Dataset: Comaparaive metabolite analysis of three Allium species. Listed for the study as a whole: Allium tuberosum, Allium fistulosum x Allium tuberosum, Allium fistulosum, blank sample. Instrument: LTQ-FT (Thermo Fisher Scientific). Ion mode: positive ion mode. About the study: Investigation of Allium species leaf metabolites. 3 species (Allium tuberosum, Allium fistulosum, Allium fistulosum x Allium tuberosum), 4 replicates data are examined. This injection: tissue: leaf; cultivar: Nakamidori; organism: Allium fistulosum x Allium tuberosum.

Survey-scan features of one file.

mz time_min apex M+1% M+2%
916.575 45.91 1.9e4 - -
601.428 45.91 1.6e4 - -
985.664 45.94 2.9e4 62 -
611.159 45.94 1.4e4 - -
465.136 45.97 1.4e4 - -
308.001 46.00 4.4e4 - -
1267.723 46.00 3.7e4 131 -
754.542 46.00 3.6e4 23 -
942.570 46.00 3.6e4 79 -
938.595 46.00 1.8e4 - -
464.124 46.00 1.8e4 - -
946.652 46.03 3.4e4 - -
943.572 46.03 3.1e4 - -
666.437 46.03 2.7e4 - -
915.569 46.03 2.3e4 - -
591.520 46.03 1.9e4 - -
538.142 46.03 1.7e4 - -
379.036 46.03 1.4e4 - -
917.615 46.05 5.0e4 - -
1101.666 46.05 2.2e4 - -
609.241 46.05 1.8e4 - -
236.185 46.08 9.5e4 - -
477.280 46.08 5.6e4 - -
934.582 46.08 3.5e4 - -
932.660 46.08 2.1e4 - -
1390.854 46.08 1.6e4 89 -
1292.639 46.08 1.5e4 - -
753.571 46.11 4.1e4 - -
632.395 46.11 1.8e4 - -
674.442 46.14 8.7e4 37 -
753.538 46.14 6.5e4 - -
742.477 46.14 5.5e4 - -
689.429 46.14 3.8e4 - -
632.527 46.14 3.6e4 - -
1269.226 46.14 2.3e4 - -
573.489 46.14 1.9e4 - -
845.817 46.14 1.7e4 - -
868.566 46.14 1.6e4 - -
552.430 46.14 1.4e4 - -
725.450 46.17 6.2e4 39 -
